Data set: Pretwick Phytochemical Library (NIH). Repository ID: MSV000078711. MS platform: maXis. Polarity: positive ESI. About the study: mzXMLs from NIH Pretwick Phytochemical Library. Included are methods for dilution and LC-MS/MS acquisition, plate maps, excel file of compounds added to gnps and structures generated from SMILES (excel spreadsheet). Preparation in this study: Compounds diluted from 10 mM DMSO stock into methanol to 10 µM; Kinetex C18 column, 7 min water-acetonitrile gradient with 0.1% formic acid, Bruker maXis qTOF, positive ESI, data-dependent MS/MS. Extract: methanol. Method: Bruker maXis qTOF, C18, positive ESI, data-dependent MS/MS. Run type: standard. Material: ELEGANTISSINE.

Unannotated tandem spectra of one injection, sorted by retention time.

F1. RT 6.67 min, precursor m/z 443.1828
MID-SIZE PEAKS: 359.2602; 363.1183
BIG PEAKS: 107.9700; 112.9544; 128.9483; 135.0047; 227.1249; 292.9116; 323.2957

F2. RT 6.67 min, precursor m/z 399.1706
MID-SIZE PEAKS: 141.8654; 163.1166; 185.0807; 248.8982; 284.2599; 299.1886; 311.2922; 355.1526; 363.0766; 381.3176
BIG PEAKS: 283.2596; 335.1217

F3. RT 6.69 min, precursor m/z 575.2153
BIG PEAKS: 240.9624; 270.9700; 304.1424; 306.8488; 314.1538; 331.8835; 371.4220; 372.8271; 394.2527; 419.1778; 431.3219; 477.9836; 488.3649; 490.3417; 492.8703; 513.7749; 561.1074; 575.2111

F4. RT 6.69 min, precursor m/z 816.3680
SMALL PEAKS: 151.9646; 165.0850; 206.8259; 242.9869; 272.0522; 369.2159; 423.1315; 445.1037; 496.9748; 534.0828; 536.7216; 539.2891; 540.3791; 667.7249; 760.4237
MID-SIZE PEAKS: 538.3995; 539.3976
BIG PEAKS: 537.3929

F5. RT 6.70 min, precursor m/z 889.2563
SMALL PEAKS: 107.9680; 185.0457; 281.3182; 286.9441; 311.9107; 348.7123; 374.3082; 377.1461; 405.3016; 534.8651; 537.3120; 538.4584; 539.4048; 612.6910
MID-SIZE PEAKS: 226.9511; 376.3290
BIG PEAKS: 537.3875; 538.3934

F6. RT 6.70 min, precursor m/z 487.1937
MID-SIZE PEAKS: 278.1724; 413.2051; 419.1944; 484.3488
BIG PEAKS: 161.0921; 208.9522; 229.2175; 232.1011; 259.9101; 305.1608; 353.1415; 362.8266; 363.4145; 404.7168; 439.2029; 469.2905; 483.7927; 485.6769

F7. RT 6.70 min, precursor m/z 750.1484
MID-SIZE PEAKS: 145.1039; 147.0803; 261.8614; 265.9611; 279.0528; 309.9139; 331.1334; 345.9128; 353.1602; 454.7203; 470.2610; 695.3486; 696.3472; 712.4738
BIG PEAKS: 709.3757; 710.3894; 711.3639; 712.3763

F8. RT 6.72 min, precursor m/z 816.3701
SMALL PEAKS: 184.8885; 290.1658; 302.2465; 371.1570; 466.7626; 495.8392; 502.0765; 534.9705; 535.8317; 537.1362; 537.2193; 537.8329
MID-SIZE PEAKS: 226.9528; 242.8533; 252.8734; 539.3849
BIG PEAKS: 537.3931; 538.3917

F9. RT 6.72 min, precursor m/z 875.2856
SMALL PEAKS: 128.9506; 227.8273; 362.2238; 363.1904; 401.9465; 411.8991; 420.2458; 455.6711; 579.3422; 633.2005
MID-SIZE PEAKS: 158.9645; 301.1333; 317.9111; 538.3967; 539.3842; 780.7486
BIG PEAKS: 361.1759; 537.3894

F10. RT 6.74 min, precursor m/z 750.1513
MID-SIZE PEAKS: 267.1111; 297.9093; 300.8398; 315.0643; 316.0472; 335.0707; 373.1728; 385.1766; 433.1215; 479.2807; 480.0959; 505.2075; 541.8098; 653.3146; 709.4675; 710.3853; 711.3730
BIG PEAKS: 709.3776

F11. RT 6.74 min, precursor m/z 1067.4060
MID-SIZE PEAKS: 158.9620; 192.0137; 313.1842; 385.1710; 465.8257; 466.1651; 480.4579; 492.0970; 520.1823; 537.3945; 539.3942; 540.3792; 551.4045; 556.2850; 556.3735; 680.7214; 1053.8821
BIG PEAKS: 553.3758

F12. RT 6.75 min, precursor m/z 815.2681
MID-SIZE PEAKS: 144.9279; 158.9645; 298.1361; 301.1402; 303.2022; 305.1773; 310.8709; 366.9093; 385.1615; 393.2555; 403.6682; 437.8396; 438.7354; 538.2669; 539.3964; 547.0713
BIG PEAKS: 537.3907; 538.3974

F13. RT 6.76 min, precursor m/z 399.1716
SMALL PEAKS: 288.7183
MID-SIZE PEAKS: 178.0998; 281.1243; 318.9161; 332.1262; 353.3657; 394.3772; 396.1657; 396.7918; 397.3272
BIG PEAKS: 278.1556; 281.1844; 283.2741; 311.2921; 311.3237; 352.1732; 363.2927

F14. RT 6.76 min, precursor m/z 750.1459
MID-SIZE PEAKS: 240.9588; 259.0122; 351.0200; 388.2158; 436.7741; 448.1527; 537.4020; 539.3710; 617.0086; 634.8893; 693.3287; 695.3356; 696.3336; 712.3673
BIG PEAKS: 385.1823; 709.3768; 710.3865; 711.3714

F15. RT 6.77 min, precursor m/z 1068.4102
MID-SIZE PEAKS: 158.9620; 226.9498; 264.9426; 360.0792; 385.1748; 492.1764; 537.4101; 554.3574; 554.4101; 557.1021; 670.4218; 721.4420; 733.3423; 885.0878; 889.0060
BIG PEAKS: 307.3542; 329.2128; 553.3728

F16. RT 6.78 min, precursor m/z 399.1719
MID-SIZE PEAKS: 165.0185; 178.0787; 226.1662; 233.0876; 236.9319; 275.8635; 283.2611; 315.1670; 359.0869; 362.1483; 391.1352; 397.2482
BIG PEAKS: 123.0796; 175.0164; 195.0762; 231.0289; 297.3086; 311.3047

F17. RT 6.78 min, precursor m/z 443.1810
MID-SIZE PEAKS: 246.9742; 437.8482
BIG PEAKS: 110.1044; 185.1377; 220.9290; 356.1098; 369.2234; 385.1165; 385.1790; 396.2095

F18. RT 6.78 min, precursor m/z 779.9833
SMALL PEAKS: 200.0415; 341.8410; 537.3986
MID-SIZE PEAKS: 112.0488; 206.8974; 239.8913; 255.1002; 265.0919; 265.9708; 300.0930; 305.2470; 309.2100; 516.8967; 537.9440; 539.1707; 540.1764; 619.8005
BIG PEAKS: 263.0672

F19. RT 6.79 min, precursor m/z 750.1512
SMALL PEAKS: 340.7747; 346.7822; 441.2845; 520.2506; 666.8147
MID-SIZE PEAKS: 184.0777; 346.1265; 385.1723; 537.3970; 538.4058; 539.3853; 584.0948; 627.7088; 653.3361; 710.3782; 711.3815; 712.3862
BIG PEAKS: 709.3774

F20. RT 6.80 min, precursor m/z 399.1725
BIG PEAKS: 138.0557; 142.9388; 151.0531; 181.9880; 185.8938; 187.9946; 204.9721; 221.0264; 222.0187; 224.0786; 264.0783; 277.0744; 283.2707; 285.2404; 296.2865; 356.3794; 363.2167; 396.1695

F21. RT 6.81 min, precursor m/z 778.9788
SMALL PEAKS: 146.1283; 158.9648; 181.0656; 182.9101; 199.0320; 225.0061; 255.1033; 261.1143; 266.0776; 328.9166; 540.2131; 600.1484
MID-SIZE PEAKS: 184.7991; 241.0824; 299.0850; 539.1656; 540.1635
BIG PEAKS: 263.0697

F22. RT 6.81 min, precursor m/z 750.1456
MID-SIZE PEAKS: 111.0522; 122.9183; 219.1102; 310.1097; 383.0683; 391.2386; 400.9733; 435.1491; 618.4132; 631.4485; 653.3405; 693.3282; 693.3640; 694.3528; 705.9377
BIG PEAKS: 709.3760; 710.3889; 711.3790

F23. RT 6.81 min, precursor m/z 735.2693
BIG PEAKS: 129.9877; 133.9867; 180.0066; 211.0401; 243.9931; 265.1208; 316.0117; 347.3306; 364.4315; 386.1792; 492.2469; 504.1387; 537.3989; 538.3988; 569.3446; 646.4250; 691.8997; 722.8216

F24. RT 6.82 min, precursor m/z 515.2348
MID-SIZE PEAKS: 115.0239; 117.0177; 128.9550; 133.0276; 147.1187; 161.0237; 163.0225; 181.1539; 184.8830; 215.0547; 250.1871; 371.1583; 447.0535; 468.2599; 472.3257; 512.8092
BIG PEAKS: 105.0031; 143.0146

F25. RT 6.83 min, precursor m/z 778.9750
MID-SIZE PEAKS: 129.9151; 129.9877; 199.0348; 210.0178; 292.0707; 299.0913; 358.8112; 385.1703; 420.7107; 464.8637; 538.3774; 539.1531; 539.1784; 691.4390
BIG PEAKS: 263.0674; 264.0777; 537.3743; 541.1657

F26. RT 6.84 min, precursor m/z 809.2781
BIG PEAKS: 184.9371; 226.9568; 233.1633; 238.9271; 253.0949; 264.9296; 328.8264; 336.8215; 350.8409; 354.1666; 385.1668; 407.8855; 486.2641; 505.1351; 534.3627; 537.3814; 539.3985; 678.5573

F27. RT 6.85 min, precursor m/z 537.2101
BIG PEAKS: 122.9515; 129.9901; 158.9596; 256.1694; 355.0252; 360.1857; 369.2005; 385.1868; 391.9504; 396.3522; 411.8509; 447.3865; 463.2265; 465.6971; 492.9807; 504.8276; 519.8422; 525.7580

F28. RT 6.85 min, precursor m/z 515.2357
MID-SIZE PEAKS: 115.0219; 117.0197; 123.0023; 127.1467; 144.0213; 146.0154; 158.9796; 161.0289; 277.0316; 311.1589; 343.1301; 371.1611; 385.1829; 442.2152; 482.3053; 498.5643; 512.3007
BIG PEAKS: 143.0191

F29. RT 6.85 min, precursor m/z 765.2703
MID-SIZE PEAKS: 242.9279; 249.1559; 314.9868; 559.0819; 636.0486; 762.3127
BIG PEAKS: 135.0001; 184.8859; 200.8671; 217.0795; 255.0589; 281.9460; 340.1871; 365.8048; 371.1611; 392.7704; 537.3903; 538.4023

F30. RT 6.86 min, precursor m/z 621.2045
MID-SIZE PEAKS: 168.9379; 222.9868; 240.9617; 242.9559; 335.2385; 336.3290; 357.2112; 371.1633; 386.1913; 409.1451; 573.4986; 577.3284; 578.3561; 580.3513; 618.4287
BIG PEAKS: 188.9511; 346.8382; 619.4316

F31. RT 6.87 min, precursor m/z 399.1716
MID-SIZE PEAKS: 107.9038; 282.3001; 357.1431; 394.7447
BIG PEAKS: 117.0651; 133.9844; 155.0145; 156.8162; 212.2504; 236.9684; 266.1003; 270.9696; 276.9784; 283.2607; 311.2745; 354.2753; 363.6873; 367.1723

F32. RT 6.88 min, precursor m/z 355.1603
MID-SIZE PEAKS: 232.9810
BIG PEAKS: 95.0857; 99.0583; 250.0802; 324.3270; 353.3639

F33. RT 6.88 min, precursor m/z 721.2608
BIG PEAKS: 161.0186; 173.0732; 209.9861; 222.1878; 226.9535; 273.9592; 291.2278; 295.8037; 359.1846; 385.1826; 470.0231; 488.5007; 525.2921; 536.3061; 559.1237; 563.3342; 581.0247; 701.3552

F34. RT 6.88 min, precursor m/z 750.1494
SMALL PEAKS: 219.0926; 382.2196; 406.1711
MID-SIZE PEAKS: 208.0812; 269.1120; 315.0430; 338.9325; 344.8869; 448.1357; 488.1532; 637.2899; 693.3461; 694.3730; 710.3094; 712.3655
BIG PEAKS: 709.3791; 710.3868; 711.3782

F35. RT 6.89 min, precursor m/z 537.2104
MID-SIZE PEAKS: 334.2150; 404.3441
BIG PEAKS: 145.0477; 184.8885; 191.0992; 200.8670; 218.0892; 255.2272; 260.9279; 275.2158; 284.2900; 294.0094; 303.1987; 369.2052; 375.7454; 415.7209; 533.8523; 534.3398

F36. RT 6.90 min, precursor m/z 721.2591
BIG PEAKS: 123.0795; 180.1134; 186.8911; 210.0698; 283.2774; 301.2196; 301.9627; 346.7820; 362.9096; 366.8292; 372.1469; 379.9119; 447.8578; 450.1646; 495.3207; 525.2789; 540.7493; 664.3342

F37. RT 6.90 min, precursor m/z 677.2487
BIG PEAKS: 133.0852; 156.9483; 179.0706; 211.1124; 226.9449; 288.1622; 400.9933; 436.3707; 481.2574; 524.5763; 537.3828; 538.3904; 539.5235; 540.1431; 579.1456; 582.4312; 594.7924; 660.6765

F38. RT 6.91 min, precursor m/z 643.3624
MID-SIZE PEAKS: 113.9783; 121.8505; 122.9890; 172.0693; 229.0756; 247.0334; 282.9459; 283.2439; 294.1049; 322.3337; 362.9286; 376.8651; 389.2478; 392.2871; 557.4214; 641.4171
BIG PEAKS: 137.0083; 313.2898

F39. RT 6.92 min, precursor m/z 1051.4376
SMALL PEAKS: 369.2054; 539.3961; 540.3977
MID-SIZE PEAKS: 538.3965
BIG PEAKS: 537.3944

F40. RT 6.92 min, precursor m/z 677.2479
BIG PEAKS: 107.9659; 142.0622; 252.8735; 265.0691; 371.1610; 385.2883; 394.2188; 433.3495; 477.1657; 504.7784; 534.3218; 536.8643; 538.3906; 555.2390; 610.9775; 650.1349; 675.4612; 675.5440

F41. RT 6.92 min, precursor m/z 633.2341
BIG PEAKS: 190.0250; 226.9470; 298.8445; 334.0079; 335.8728; 372.1817; 419.2754; 437.2376; 439.1609; 465.2719; 505.2524; 547.3427; 585.2978; 622.9904; 625.7903; 629.1406; 631.2764; 631.4190

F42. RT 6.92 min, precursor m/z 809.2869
MID-SIZE PEAKS: 97.0717; 302.8697; 312.2903; 414.2535; 420.0338; 429.2245; 451.1198; 499.2177; 517.3719; 587.2833; 803.3607; 805.0087
BIG PEAKS: 113.9699; 158.9696; 252.8735; 389.8019; 537.4154; 732.8900

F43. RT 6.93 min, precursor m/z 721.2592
BIG PEAKS: 158.9570; 226.9544; 275.2357; 293.2797; 311.9352; 371.1534; 374.1809; 424.8525; 464.2079; 470.9344; 537.3717; 538.4011; 634.4484; 650.4467; 654.0585; 677.4386; 719.3110; 721.2552

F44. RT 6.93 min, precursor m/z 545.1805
MID-SIZE PEAKS: 357.8433; 392.1907; 469.8509; 489.2844
BIG PEAKS: 120.9909; 142.9365; 148.9374; 160.0630; 174.9848; 184.8859; 222.1316; 263.1834; 316.9644; 379.1638; 379.1948; 399.1226; 463.1878; 542.3289

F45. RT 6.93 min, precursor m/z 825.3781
MID-SIZE PEAKS: 135.0741; 143.8398; 226.9540; 260.1218; 265.8993; 306.9009; 310.1836; 327.2406; 367.3061; 420.8949; 427.2887; 465.2934; 479.2112; 485.2338; 538.4010; 539.3661; 823.5203
BIG PEAKS: 537.3950

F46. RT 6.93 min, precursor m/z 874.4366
MID-SIZE PEAKS: 182.2003; 202.9032; 226.9510; 243.9495; 277.8504; 320.8669; 336.9460; 351.1060; 357.1434; 363.1867; 365.1270; 371.1725; 451.9910; 481.8944; 693.0630; 716.4101; 728.2475
BIG PEAKS: 537.3883

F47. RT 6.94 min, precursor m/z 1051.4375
SMALL PEAKS: 107.9722; 288.3620; 301.1994; 369.2121; 537.4738; 539.3950; 540.4001; 541.3767
MID-SIZE PEAKS: 538.3987
BIG PEAKS: 537.3931

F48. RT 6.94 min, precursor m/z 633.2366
BIG PEAKS: 158.9622; 177.9036; 186.8914; 225.9150; 226.9484; 240.9221; 246.0869; 274.1310; 320.8637; 365.1963; 387.7812; 408.6946; 477.4096; 541.8198; 553.4963; 588.2537; 601.3007; 610.1421

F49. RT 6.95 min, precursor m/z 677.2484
BIG PEAKS: 164.1275; 184.8915; 268.9753; 322.8704; 337.8603; 365.1506; 400.2650; 480.7334; 483.5215; 503.6884; 537.3964; 538.3970; 549.1082; 589.4128; 603.3669; 675.0223; 675.3326; 675.4583

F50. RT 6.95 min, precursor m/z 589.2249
BIG PEAKS: 128.9530; 133.0831; 176.9783; 267.0107; 309.3292; 311.1697; 327.0141; 352.3568; 372.6967; 383.2677; 393.2182; 394.2024; 481.1481; 513.9330; 524.5179; 554.8691; 581.3231; 585.2695

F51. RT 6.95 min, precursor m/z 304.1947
MID-SIZE PEAKS: 182.0823; 193.0579; 199.8672; 202.1188
BIG PEAKS: 212.2412

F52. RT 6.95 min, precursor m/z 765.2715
MID-SIZE PEAKS: 133.9823; 184.8915; 250.1813; 288.9064; 395.2873; 476.7402; 597.0428
BIG PEAKS: 129.9834; 197.1584; 250.1530; 385.1754; 416.2899; 433.1221; 513.8699; 537.4055; 566.7841; 690.1536; 763.4666

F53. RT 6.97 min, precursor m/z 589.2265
BIG PEAKS: 172.9269; 196.2511; 225.1468; 306.0092; 367.1957; 385.1835; 393.2194; 397.3198; 405.3418; 406.2358; 458.5310; 465.1478; 487.3232; 502.6570; 532.3365; 554.3815; 561.4471; 581.8845

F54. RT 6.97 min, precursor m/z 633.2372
BIG PEAKS: 132.9958; 145.0862; 219.9539; 309.7739; 334.2227; 340.9071; 346.7935; 372.9810; 381.2325; 428.1699; 435.2744; 475.2810; 521.0774; 553.1169; 580.2150; 589.4368; 617.8798; 631.1495

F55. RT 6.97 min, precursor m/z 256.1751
BIG PEAKS: 101.0772; 102.0922; 120.0122; 120.0841; 138.1331; 142.0718; 147.0080; 158.1502; 166.9802

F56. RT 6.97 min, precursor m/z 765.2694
MID-SIZE PEAKS: 231.9344; 348.8282; 385.1714; 519.0395; 535.3440; 541.5370; 694.6048; 698.7338
BIG PEAKS: 200.8729; 226.9482; 315.1071; 324.8259; 372.1589; 464.9117; 490.3154; 537.4022; 538.4028; 539.3994

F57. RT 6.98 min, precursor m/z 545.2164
BIG PEAKS: 119.0852; 157.1032; 162.0079; 184.8878; 185.8968; 224.9080; 244.8520; 271.0913; 349.1734; 365.8773; 371.1843; 422.4646; 446.8775; 455.3742; 463.4366; 498.9779; 525.7491; 531.1938

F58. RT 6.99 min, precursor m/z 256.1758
MID-SIZE PEAKS: 116.1067
BIG PEAKS: 102.0917; 106.9385; 141.0181; 158.9194; 184.0939; 197.1107

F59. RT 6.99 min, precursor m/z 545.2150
BIG PEAKS: 142.8578; 160.9506; 184.8925; 256.2555; 259.0797; 281.0211; 330.6591; 359.7208; 368.0656; 420.1848; 449.2871; 454.7796; 455.1702; 478.1706; 498.0001; 500.8016; 510.1676; 524.6132

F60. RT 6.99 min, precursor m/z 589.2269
BIG PEAKS: 163.0735; 184.8941; 197.9723; 208.7969; 284.9114; 323.3671; 333.1537; 348.1847; 371.1557; 381.2829; 384.8002; 393.2044; 408.9640; 425.3081; 437.2321; 512.5980; 519.9511; 552.0406

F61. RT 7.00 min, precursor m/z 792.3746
SMALL PEAKS: 185.8913; 226.9454; 267.9446; 288.9299; 335.0491; 371.1573; 508.3845; 508.9142; 536.3757; 587.2690; 625.2828; 709.3640; 710.3980; 721.4857; 788.0847
MID-SIZE PEAKS: 539.3921
BIG PEAKS: 537.3928; 538.3909

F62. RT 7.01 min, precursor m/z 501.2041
MID-SIZE PEAKS: 498.2313
BIG PEAKS: 107.9680; 137.9764; 139.0679; 140.1520; 145.8760; 156.9211; 193.1186; 225.8730; 303.1956; 305.1602; 308.1541; 360.7030; 369.1586; 375.6571; 488.7345; 490.0774; 501.1986

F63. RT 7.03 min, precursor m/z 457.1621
MID-SIZE PEAKS: 170.8030; 315.2978; 387.1777; 409.1412
BIG PEAKS: 109.1043; 134.9979; 137.1640; 155.0692; 189.0059; 191.0609; 225.0751; 259.9775; 311.3100; 359.9247; 371.1574; 393.2203; 415.9608; 457.1639

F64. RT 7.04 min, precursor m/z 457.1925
BIG PEAKS: 184.8859; 200.8530; 217.9424; 218.2363; 261.1178; 286.7249; 291.2280; 292.0540; 297.9163; 301.1472; 306.1273; 357.0230; 371.1610; 372.0434; 373.1675; 385.2336; 412.0083; 432.4508

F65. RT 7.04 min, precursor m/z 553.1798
MID-SIZE PEAKS: 173.0733; 184.8886; 221.1834; 242.8472; 293.7878; 298.3492; 299.2299; 302.3434; 309.2589; 311.2887; 371.1571; 465.2504; 466.2426; 521.3451; 549.8961; 551.3576; 551.6290
BIG PEAKS: 550.6268

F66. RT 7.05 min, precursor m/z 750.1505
SMALL PEAKS: 653.3460
MID-SIZE PEAKS: 175.9444; 226.9450; 233.9238; 416.8053; 465.2933; 491.1483; 495.2633; 606.3325; 619.4138; 693.3419; 695.3349; 702.7479; 712.3810; 713.3777
BIG PEAKS: 709.3786; 710.3857; 711.3807

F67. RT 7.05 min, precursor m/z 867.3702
SMALL PEAKS: 182.0203; 256.9376; 269.2264; 342.9052; 350.1817; 369.1966; 401.1968; 427.2023; 451.1240; 456.8488; 510.3428; 524.6313; 611.7550; 635.4463; 691.7798; 865.6973
MID-SIZE PEAKS: 538.3979
BIG PEAKS: 537.3920

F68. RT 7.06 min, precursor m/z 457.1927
BIG PEAKS: 109.9831; 133.8415; 156.9557; 200.8611; 202.9850; 233.9387; 250.1303; 261.1363; 290.1078; 313.1979; 341.0753; 352.3558; 352.9164; 397.0649; 401.0647; 417.1935; 436.4492; 455.3339

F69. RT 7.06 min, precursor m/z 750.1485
SMALL PEAKS: 236.1570; 238.1062; 252.8731; 330.2388; 464.2328; 472.1826; 489.1934; 538.4232; 576.3656; 694.3514; 709.9059; 710.6512
MID-SIZE PEAKS: 693.3376; 695.3462; 711.3784; 712.3782
BIG PEAKS: 709.3785; 710.3812

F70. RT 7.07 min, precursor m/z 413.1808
SMALL PEAKS: 272.9864
MID-SIZE PEAKS: 117.0305; 299.7909
BIG PEAKS: 157.0928; 209.9772; 249.9603; 286.2495; 301.1468; 321.1517; 331.2196; 411.1758

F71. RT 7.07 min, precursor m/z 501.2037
SMALL PEAKS: 270.3244
MID-SIZE PEAKS: 184.8878; 201.9995; 267.8464; 287.7195; 349.8013; 352.8641; 439.2144; 445.0262; 463.1999
BIG PEAKS: 173.1333; 222.0986; 280.1338; 280.9171; 329.1727; 493.2184

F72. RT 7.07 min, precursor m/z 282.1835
MID-SIZE PEAKS: 98.1096; 100.0787; 109.0999; 110.0979; 111.1152; 112.1266; 113.0876; 114.1030; 117.0714; 121.0980; 139.1169; 149.1315; 153.1270; 184.1610; 185.1021; 209.1068; 264.2754
BIG PEAKS: 135.1150

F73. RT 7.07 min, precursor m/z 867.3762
MID-SIZE PEAKS: 184.8883; 196.1280; 226.9446; 231.0860; 261.1817; 270.9890; 284.9478; 285.8253; 304.2458; 353.3054; 371.1522; 435.3771; 518.3402; 565.1349; 795.5485
BIG PEAKS: 537.3922; 538.3936; 539.4062

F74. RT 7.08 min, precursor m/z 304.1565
SMALL PEAKS: 194.1652
BIG PEAKS: 133.9706; 148.9178; 207.0717; 212.2316; 213.2489
